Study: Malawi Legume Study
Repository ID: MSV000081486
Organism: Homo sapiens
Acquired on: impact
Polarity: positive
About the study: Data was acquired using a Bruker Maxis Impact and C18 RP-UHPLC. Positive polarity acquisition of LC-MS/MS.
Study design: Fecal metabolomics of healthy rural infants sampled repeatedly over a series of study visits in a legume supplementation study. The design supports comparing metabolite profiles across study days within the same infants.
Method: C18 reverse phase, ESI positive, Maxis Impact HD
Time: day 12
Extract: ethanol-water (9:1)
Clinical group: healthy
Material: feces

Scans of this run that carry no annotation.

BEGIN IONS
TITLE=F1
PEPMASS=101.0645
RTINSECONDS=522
89.002 30
98.009 100
END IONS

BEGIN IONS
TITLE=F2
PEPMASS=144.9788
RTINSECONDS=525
121.966 100
123.964 8
131.961 11
END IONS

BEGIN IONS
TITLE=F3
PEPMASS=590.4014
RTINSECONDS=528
117.089 4
140.073 4
184.888 5
215.143 4
236.238 12
265.279 5
267.184 13
282.285 5
284.810 10
320.862 5
346.108 5
351.002 4
384.738 5
485.028 5
512.004 4
561.368 5
576.573 16
580.977 8
586.958 5
587.479 5
587.549 97
588.553 72
590.403 100
END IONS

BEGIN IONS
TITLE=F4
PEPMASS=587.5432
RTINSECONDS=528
80.945 3
116.078 4
140.066 3
168.039 3
175.033 4
184.888 5
190.906 3
201.007 4
217.917 5
247.886 3
248.852 5
253.106 3
257.078 3
273.186 4
284.812 5
307.249 3
352.791 3
368.325 3
401.724 4
448.290 4
471.711 3
474.692 4
500.027 3
549.352 3
558.014 5
575.408 3
585.442 3
587.548 100
END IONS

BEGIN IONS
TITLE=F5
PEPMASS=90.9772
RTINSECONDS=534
88.006 100
END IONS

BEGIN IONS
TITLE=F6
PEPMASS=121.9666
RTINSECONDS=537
109.514 15
121.968 100
END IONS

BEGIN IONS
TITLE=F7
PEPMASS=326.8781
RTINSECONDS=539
90.977 100
158.932 10
158.967 37
162.913 7
190.898 14
191.021 5
191.227 5
210.887 7
213.187 6
227.115 10
230.874 6
233.867 6
256.891 14
261.893 14
264.893 8
265.881 6
279.910 9
280.913 6
281.899 6
306.051 11
310.311 13
325.140 6
END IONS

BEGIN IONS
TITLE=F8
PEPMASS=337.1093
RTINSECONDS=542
132.956 36
184.883 70
188.919 75
220.898 55
224.065 100
229.037 50
230.053 45
242.041 36
254.983 43
255.134 66
259.166 36
267.126 39
271.106 59
279.118 36
327.902 59
335.215 43
335.295 59
END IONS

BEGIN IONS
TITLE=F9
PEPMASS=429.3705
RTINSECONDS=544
80.949 15
90.976 63
137.096 10
147.093 12
148.950 8
149.098 8
163.089 10
165.088 54
166.089 11
169.027 9
184.886 15
189.128 9
190.899 22
192.915 9
219.145 18
226.876 10
226.953 100
231.064 10
233.160 11
263.057 10
270.121 11
304.846 10
337.275 10
359.312 10
389.705 9
409.389 22
427.236 13
427.309 36
END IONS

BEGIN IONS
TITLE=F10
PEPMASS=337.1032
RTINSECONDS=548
81.066 4
107.082 3
151.095 4
151.997 5
169.034 6
190.905 6
218.904 4
226.120 5
238.895 4
277.157 4
296.140 4
321.299 5
337.104 100
END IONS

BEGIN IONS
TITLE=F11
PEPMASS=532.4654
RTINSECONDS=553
90.976 37
122.976 9
127.016 7
128.064 14
150.976 7
158.965 25
173.037 9
184.890 16
191.858 8
192.906 16
217.950 10
226.952 100
233.080 10
252.260 10
274.994 8
294.935 13
326.947 8
336.375 11
336.924 9
352.802 27
359.163 10
363.954 9
398.977 8
438.858 10
491.020 8
495.033 8
530.365 8
532.469 43
END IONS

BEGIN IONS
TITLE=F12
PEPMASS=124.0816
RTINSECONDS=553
80.044 100
116.967 100
END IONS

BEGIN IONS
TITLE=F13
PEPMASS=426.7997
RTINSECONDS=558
90.938 5
90.976 100
123.031 5
132.986 5
137.132 6
158.962 12
164.079 6
172.979 5
184.882 6
189.085 4
190.906 19
191.907 8
226.951 18
255.058 5
258.890 6
259.007 6
274.933 8
284.820 5
286.990 5
319.300 5
341.192 4
361.226 5
370.366 6
371.158 5
407.159 8
408.382 10
424.485 14
425.287 10
END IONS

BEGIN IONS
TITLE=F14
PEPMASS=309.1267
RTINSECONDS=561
80.947 10
82.942 10
90.975 9
144.949 9
174.015 4
176.969 5
241.076 3
242.801 4
242.999 3
249.259 4
274.081 5
290.070 4
307.162 5
307.197 8
309.131 100
END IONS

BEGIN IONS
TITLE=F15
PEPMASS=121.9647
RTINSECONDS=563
77.038 8
118.108 13
121.966 100
END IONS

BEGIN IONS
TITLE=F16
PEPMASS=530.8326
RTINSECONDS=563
90.977 15
126.065 5
130.050 5
133.984 5
140.074 7
158.964 43
163.001 5
185.065 6
190.903 10
191.895 7
209.912 7
226.910 5
226.952 100
227.958 5
228.110 4
228.960 7
229.003 7
242.921 5
294.943 7
298.989 7
299.126 6
308.831 5
310.834 5
359.982 7
360.799 5
362.926 5
397.184 5
507.350 6
END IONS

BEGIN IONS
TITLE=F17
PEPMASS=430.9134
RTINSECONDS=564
90.975 34
91.978 7
158.963 26
160.964 7
181.082 7
184.872 9
191.903 8
220.135 13
226.952 100
227.951 12
229.120 11
233.151 8
250.966 7
252.873 11
259.166 8
265.031 7
285.985 10
289.018 7
293.105 7
294.943 13
295.012 8
311.284 9
362.921 6
375.256 7
428.374 6
429.283 22
429.313 17
429.365 22
END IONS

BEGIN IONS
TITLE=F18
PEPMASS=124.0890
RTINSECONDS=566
95.062 1
108.052 1
124.087 100
END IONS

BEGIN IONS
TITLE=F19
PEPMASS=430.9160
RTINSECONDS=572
90.975 25
118.981 6
137.988 4
158.969 6
163.114 4
209.079 5
226.951 100
227.954 5
298.977 5
347.197 4
362.999 4
428.296 5
429.281 11
429.320 8
END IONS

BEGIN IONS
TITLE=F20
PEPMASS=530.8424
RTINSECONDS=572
80.946 5
90.976 16
92.979 5
107.964 7
120.978 5
129.987 5
135.006 8
148.019 6
158.964 39
163.004 7
184.887 10
190.904 5
206.886 7
222.907 5
226.951 100
227.269 7
228.955 5
229.005 5
245.071 6
284.812 5
294.934 8
300.875 5
327.002 6
451.293 5
466.880 6
489.043 5
507.333 5
529.305 6
END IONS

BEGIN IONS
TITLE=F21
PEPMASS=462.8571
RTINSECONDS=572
90.975 100
152.976 7
158.964 37
159.009 5
159.956 8
161.011 7
184.856 6
195.977 5
226.921 5
226.952 77
228.144 8
254.982 5
258.958 5
263.936 4
269.000 4
317.017 6
325.784 6
326.865 5
460.308 5
461.252 7
END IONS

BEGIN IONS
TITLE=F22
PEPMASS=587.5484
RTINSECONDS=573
80.945 10
82.943 9
90.976 32
129.014 9
158.969 22
190.906 20
205.052 8
216.922 16
226.952 15
284.952 9
294.941 10
310.307 19
317.844 10
320.865 9
337.063 12
352.798 10
352.872 9
352.902 15
372.902 13
381.183 8
383.015 13
416.947 8
420.888 12
421.234 8
500.959 9
584.389 38
584.745 24
587.548 100
END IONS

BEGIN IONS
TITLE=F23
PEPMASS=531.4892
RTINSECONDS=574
90.974 14
107.968 6
145.046 5
158.965 32
160.964 7
162.998 6
184.891 7
208.919 7
216.002 5
226.952 95
227.957 4
231.058 4
234.927 4
235.170 8
256.091 4
302.816 6
314.118 5
361.228 4
362.923 8
393.155 8
416.957 5
437.911 4
449.177 4
465.224 7
526.306 6
529.367 4
529.401 5
531.489 100
END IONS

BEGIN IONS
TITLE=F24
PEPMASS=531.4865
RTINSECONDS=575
90.977 3
91.983 4
108.985 2
158.963 7
184.889 2
190.910 3
191.908 2
192.909 2
200.957 3
216.921 3
218.926 2
226.952 38
227.958 6
270.982 2
294.953 2
326.868 2
353.017 2
362.928 6
368.878 2
391.281 2
396.215 2
465.020 2
529.404 2
531.487 100
END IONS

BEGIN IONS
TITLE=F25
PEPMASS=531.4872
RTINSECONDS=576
90.977 11
158.962 11
191.903 3
226.951 51
227.951 3
362.933 4
531.488 100
END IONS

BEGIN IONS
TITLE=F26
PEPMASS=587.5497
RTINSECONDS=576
80.945 10
90.973 22
136.008 5
158.961 9
170.027 9
200.951 7
218.055 7
226.961 14
248.857 6
249.889 6
250.894 6
257.193 5
281.009 5
287.150 8
328.932 6
350.812 6
354.802 5
381.024 6
415.974 7
452.957 7
496.895 5
526.981 8
531.400 7
559.019 8
583.890 9
584.402 6
585.158 7
587.549 100
END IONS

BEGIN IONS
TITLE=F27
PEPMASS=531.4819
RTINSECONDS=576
90.974 11
158.963 30
170.021 3
184.895 3
226.951 60
226.985 5
227.951 7
362.927 7
365.116 3
404.973 3
531.485 100
END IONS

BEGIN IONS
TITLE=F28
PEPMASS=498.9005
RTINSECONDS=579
81.069 7
90.976 41
158.964 36
162.015 7
165.927 8
180.921 9
184.890 34
185.892 7
188.029 10
216.931 8
226.255 10
226.956 100
235.994 8
261.087 7
268.789 7
320.805 10
322.974 9
326.881 8
362.925 21
363.934 7
385.774 7
410.251 8
417.004 9
450.954 8
495.809 10
496.338 11
496.838 7
497.395 8
END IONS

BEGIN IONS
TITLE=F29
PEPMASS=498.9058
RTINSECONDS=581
90.976 23
137.013 7
144.986 9
148.963 11
158.964 38
162.907 15
163.113 8
175.037 8
184.888 39
223.998 8
226.953 100
231.089 7
233.008 11
236.090 9
284.813 7
288.015 7
294.939 22
311.061 9
333.197 7
353.192 10
361.059 7
362.924 14
364.935 19
430.915 8
478.297 9
496.453 9
497.258 7
497.382 12
END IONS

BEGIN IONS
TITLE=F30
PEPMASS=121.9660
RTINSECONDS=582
107.064 5
108.943 3
121.966 100
END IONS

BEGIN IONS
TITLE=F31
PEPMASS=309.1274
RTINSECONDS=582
80.949 59
83.083 63
170.009 57
188.111 41
194.039 41
226.952 35
237.105 41
240.896 39
240.930 69
240.968 37
270.279 80
273.171 35
307.112 100
307.162 37
END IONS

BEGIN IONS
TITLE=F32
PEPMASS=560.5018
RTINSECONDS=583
80.943 7
90.976 46
126.134 7
132.986 8
144.918 7
158.964 46
175.034 7
182.889 7
189.057 7
226.953 82
240.994 8
243.931 8
263.236 7
312.973 8
326.989 8
334.920 7
347.053 7
356.998 8
426.982 7
431.884 8
468.342 7
518.475 7
518.965 9
530.453 10
557.484 8
557.586 9
558.508 7
560.510 100
END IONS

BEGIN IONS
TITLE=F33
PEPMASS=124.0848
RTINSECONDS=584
83.058 3
122.073 2
124.087 100
END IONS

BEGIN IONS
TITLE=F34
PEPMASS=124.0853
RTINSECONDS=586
83.060 1
96.049 1
124.086 100
END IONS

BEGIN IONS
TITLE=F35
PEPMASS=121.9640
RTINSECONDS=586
121.965 100
122.096 12
END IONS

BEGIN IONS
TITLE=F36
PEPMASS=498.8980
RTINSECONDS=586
85.029 6
90.975 20
148.939 5
158.962 40
159.967 4
163.076 4
184.890 5
216.076 5
226.952 100
253.872 5
266.985 5
280.061 5
287.023 9
295.896 6
296.116 4
296.938 5
304.970 4
307.101 5
313.996 5
330.937 4
335.070 4
361.150 4
362.915 7
388.843 7
427.289 4
429.295 4
436.960 5
496.264 7
END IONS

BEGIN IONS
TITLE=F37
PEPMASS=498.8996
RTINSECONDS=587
90.975 37
158.963 55
159.041 6
159.961 6
176.970 7
190.022 6
190.972 6
217.084 6
226.952 100
228.951 5
231.102 6
252.877 6
267.119 5
285.817 6
294.935 16
296.992 9
320.865 6
327.848 6
345.234 5
362.921 18
365.010 6
418.972 7
425.848 8
432.998 6
446.811 7
458.027 6
496.336 7
496.987 8
END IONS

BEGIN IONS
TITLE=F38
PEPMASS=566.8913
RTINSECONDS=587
90.975 21
158.963 44
162.998 9
179.983 7
218.915 8
226.906 14
226.952 100
229.003 7
253.892 10
255.003 6
264.272 37
281.258 7
282.279 13
300.253 11
301.295 9
310.304 7
327.331 7
353.799 11
362.928 36
362.985 8
364.895 8
429.882 8
430.836 8
430.910 14
455.162 7
520.492 8
546.527 14
548.537 8
END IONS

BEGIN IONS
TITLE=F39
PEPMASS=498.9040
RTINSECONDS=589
90.977 48
132.970 7
148.014 7
158.939 12
158.964 50
190.899 6
212.090 8
226.952 100
227.952 7
233.016 6
243.947 6
244.965 7
275.946 10
291.086 6
294.941 19
296.855 7
296.977 8
358.224 8
359.221 7
360.986 8
362.929 28
430.904 19
450.971 7
453.228 11
496.343 7
496.845 8
497.108 8
497.316 8
END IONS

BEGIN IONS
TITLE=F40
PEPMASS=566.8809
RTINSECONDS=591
90.977 18
158.964 39
159.966 6
182.898 6
190.923 6
200.955 7
210.962 7
226.950 100
230.989 7
240.915 8
262.265 10
282.031 7
282.286 6
283.301 6
294.933 28
300.292 10
310.312 16
336.926 7
362.925 52
364.941 9
400.960 6
401.048 7
430.873 10
430.915 27
430.983 7
440.950 6
501.240 6
519.127 6
END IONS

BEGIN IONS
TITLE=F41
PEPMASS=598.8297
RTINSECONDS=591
87.082 4
90.978 6
158.964 17
226.952 100
227.955 5
234.014 4
294.943 8
362.925 25
430.914 6
486.954 4
555.042 4
END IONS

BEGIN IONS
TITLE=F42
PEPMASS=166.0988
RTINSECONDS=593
83.060 8
107.062 13
109.064 8
109.103 7
124.059 7
124.086 100
125.088 18
126.089 8
133.077 5
166.101 36
END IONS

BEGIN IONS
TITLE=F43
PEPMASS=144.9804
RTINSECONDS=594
121.966 100
123.962 4
131.961 12
144.982 40
END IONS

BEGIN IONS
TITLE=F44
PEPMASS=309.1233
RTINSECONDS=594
83.020 50
90.978 100
93.069 74
135.115 39
172.012 37
174.026 41
221.148 48
240.958 52
253.146 35
261.982 37
268.300 46
269.003 37
270.982 35
307.160 50
END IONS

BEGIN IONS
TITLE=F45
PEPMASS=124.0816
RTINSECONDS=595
83.059 100
END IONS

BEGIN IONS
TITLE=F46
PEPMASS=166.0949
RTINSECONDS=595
80.949 5
84.056 7
96.037 7
98.073 6
110.061 5
119.083 4
121.075 7
124.062 9
124.088 30
125.072 10
166.098 100
END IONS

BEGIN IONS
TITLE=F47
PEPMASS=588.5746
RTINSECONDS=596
82.948 24
90.975 33
117.958 32
135.002 53
184.887 56
186.990 22
200.947 39
201.054 22
216.921 100
226.950 89
233.918 23
266.987 28
280.985 32
284.957 29
291.005 23
368.928 26
421.887 24
435.348 23
450.831 28
452.247 33
504.970 26
514.932 24
517.208 27
518.941 31
520.944 24
551.903 24
586.959 23
587.028 29
END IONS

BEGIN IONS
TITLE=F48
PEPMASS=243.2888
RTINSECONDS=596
85.100 12
90.971 15
106.066 22
106.948 16
107.967 45
115.962 15
127.132 23
155.102 16
175.011 14
184.889 27
202.988 11
241.040 21
243.288 100
END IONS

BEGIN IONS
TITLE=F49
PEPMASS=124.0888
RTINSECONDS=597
82.060 1
83.061 1
86.030 1
107.059 2
121.964 1
124.087 100
END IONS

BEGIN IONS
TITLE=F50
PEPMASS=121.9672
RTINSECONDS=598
105.073 9
106.069 6
121.965 100
END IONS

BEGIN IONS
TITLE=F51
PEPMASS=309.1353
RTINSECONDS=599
80.949 100
82.945 38
90.982 38
123.119 31
172.985 62
175.961 35
184.889 73
218.860 40
226.950 71
289.967 35
291.119 48
307.166 73
307.233 33
END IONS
